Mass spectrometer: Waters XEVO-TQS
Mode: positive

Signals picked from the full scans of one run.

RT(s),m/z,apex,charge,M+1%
113,120.534,1.6e6,-,-
113,159.385,1.6e6,-,-
114,202.524,2.5e6,-,-
114,192.091,2.3e6,-,-
114,162.009,2.3e6,-,-
114,118.998,2.1e6,-,-
114,146.840,1.7e6,-,-
114,184.155,1.7e6,-,-
114,184.091,1.4e6,-,-
114,178.202,1.3e6,-,-
115,175.450,2.6e6,-,-
115,194.716,1.8e6,-,-
115,178.074,1.6e6,-,-
116,118.806,2.2e6,-,-
116,75.282,2.1e6,-,-
116,217.693,1.9e6,-,-
116,133.783,1.4e6,-,-
116,258.849,1.1e6,-,-
117,139.031,2.8e6,-,-
117,256.417,2.7e6,-,-
117,191.643,2.4e6,-,-
117,138.775,2.2e6,-,-
117,138.007,2.1e6,-,-
117,138.839,1.8e6,-,-
117,216.477,1.7e6,-,-
117,195.036,1.5e6,-,-
117,139.799,1.3e6,-,-
118,121.046,2.4e6,-,-
118,121.686,2.4e6,-,-
118,133.207,2.3e6,-,-
118,118.613,1.9e6,-,-
118,120.726,1.8e6,-,-
118,192.283,1.7e6,-,-
118,139.543,1.6e6,-,-
119,119.062,3.3e6,-,-
119,161.561,2.5e6,-,-
119,133.271,2.3e6,-,-
119,191.515,1.5e6,-,-
120,138.135,3.4e6,-,-
120,179.098,2.1e6,-,-
120,161.625,1.7e6,-,-
120,110.613,1.7e6,-,-
120,260.961,1.5e6,-,-
120,217.373,1.5e6,-,-
120,131.607,1.5e6,-,-
121,162.073,2.8e6,-,-
121,161.433,1.9e6,-,-
121,239.775,1.5e6,-,-
122,217.821,2.7e6,-,-
122,202.396,2.1e6,-,-
122,146.904,1.8e6,-,-
122,218.013,1.7e6,-,-
122,218.141,1.7e6,-,-
122,120.662,1.5e6,-,-
122,179.034,1.4e6,-,-
123,139.095,2.5e6,-,-
123,219.294,1.9e6,-,-
123,124.886,1.4e6,-,-
123,146.584,1.4e6,-,-
123,121.110,1.3e6,-,-
124,256.353,2.3e6,-,-
124,138.199,2.3e6,-,-
124,159.385,2.2e6,-,-
124,180.442,1.5e6,-,-
125,216.605,2.7e6,-,-
125,179.162,2.4e6,-,-
125,178.778,2.3e6,-,-
125,161.753,2.2e6,-,-
125,119.190,1.8e6,-,-
125,142.615,1.8e6,-,-
125,142.487,1.7e6,-,-
125,138.583,1.7e6,-,-
125,178.714,1.6e6,-,-
125,139.607,1.2e6,-,-
126,216.477,2.7e6,-,-
126,217.053,2.2e6,-,-
126,177.946,2.2e6,-,-
126,256.481,2.0e6,-,-
126,120.278,2.0e6,-,-
126,257.121,1.8e6,-,-
126,115.861,1.7e6,-,-
126,143.255,1.4e6,-,-
126,177.818,1.2e6,-,-
126,132.055,1.2e6,-,-
127,143.191,2.4e6,-,-
127,121.750,2.4e6,-,-
127,142.551,2.0e6,-,-
127,121.942,2.0e6,-,-
127,111.125,2.0e6,-,-
127,98.324,1.8e6,-,-
127,125.014,1.6e6,-,-
127,184.091,1.3e6,-,-
128,184.027,2.3e6,-,-
128,132.439,1.9e6,-,-
128,227.358,1.9e6,-,-
128,172.954,1.8e6,-,-
128,141.655,1.6e6,-,-
129,138.903,3.1e6,-,-
129,177.498,1.3e6,-,-
130,149.528,2.7e6,-,-
130,120.982,2.5e6,-,-
130,139.159,2.1e6,-,-
130,138.519,2.1e6,-,-
130,120.598,1.8e6,-,-
130,120.790,1.8e6,-,-
131,175.578,3.0e6,-,-
131,74.386,1.8e6,-,-
131,131.799,1.6e6,-,-
131,300.772,1.4e6,-,-
132,256.609,3.0e6,-,-
132,191.835,2.8e6,-,-
132,110.805,2.3e6,-,-
132,161.561,1.8e6,-,-
132,162.201,1.6e6,-,-
133,177.818,2.4e6,-,-
133,137.943,2.1e6,-,-
133,178.010,2.1e6,-,-
133,181.146,1.6e6,-,-
133,183.835,1.3e6,-,-
134,173.722,2.3e6,-,-
134,173.914,2.2e6,-,-
134,120.662,2.0e6,-,-
135,122.198,2.3e6,-,-
135,142.487,2.3e6,-,-
135,183.899,2.1e6,-,-
135,163.353,2.0e6,-,-
135,160.281,2.0e6,-,-
135,178.842,1.9e6,-,-
135,116.309,1.9e6,-,-
135,118.549,1.8e6,-,-
135,139.287,1.8e6,-,-
135,192.219,1.8e6,-,-
135,274.658,1.3e6,-,-
136,118.934,2.8e6,-,-
136,120.726,2.1e6,-,-
136,132.375,1.8e6,-,-
136,218.077,1.6e6,-,-
136,139.351,1.6e6,-,-
136,115.925,1.6e6,-,-
137,137.623,3.4e6,-,-
137,217.181,2.4e6,-,-
137,174.362,1.8e6,-,-
137,218.013,1.3e6,-,-
137,114.837,1.3e6,-,-
137,114.773,1.2e6,-,-
138,176.218,3.4e6,-,-
138,163.289,2.2e6,-,-
138,183.771,2.1e6,-,-
138,110.933,1.9e6,-,-
138,111.253,1.2e6,-,-
139,192.283,2.7e6,-,-
139,202.588,2.4e6,-,-
139,142.615,2.4e6,-,-
139,150.296,2.3e6,-,-
139,162.265,2.1e6,-,-
139,226.590,2.1e6,-,-
139,176.282,1.9e6,-,-
139,129.750,1.9e6,-,-
140,138.839,2.9e6,-,-
140,216.989,2.7e6,-,-
140,161.689,2.1e6,-,-
140,180.442,1.9e6,-,-
140,180.506,1.8e6,-,-
140,172.698,1.4e6,-,-
141,175.450,3.4e6,-,-
141,160.153,2.5e6,-,-
141,191.899,2.5e6,-,-
141,256.289,2.1e6,-,-
141,139.031,2.0e6,-,-
141,173.786,1.9e6,-,-
141,274.786,1.7e6,-,-
142,122.134,2.6e6,-,-
142,257.057,2.4e6,-,-
142,256.865,2.3e6,-,-
142,140.055,2.3e6,-,-
142,256.993,2.3e6,-,-
142,142.807,2.3e6,-,-
142,187.867,2.1e6,-,-
142,142.871,1.9e6,-,-
142,178.202,1.9e6,-,-
142,134.103,1.8e6,-,-
142,178.138,1.6e6,-,-
142,149.336,1.4e6,-,-
143,192.155,2.5e6,-,-
143,119.446,2.2e6,-,-
143,170.778,1.5e6,-,-
144,217.053,3.6e6,-,-
144,201.820,1.7e6,-,-
145,122.070,3.3e6,-,-
145,142.935,3.1e6,-,-
145,132.439,2.0e6,-,-
145,118.934,2.0e6,-,-
145,110.869,2.0e6,-,-
146,147.224,2.2e6,-,-
146,120.534,2.0e6,-,-
146,183.963,1.8e6,-,-
146,195.100,1.7e6,-,-
146,177.690,1.7e6,-,-
146,125.078,1.4e6,-,-
146,192.219,1.2e6,-,-
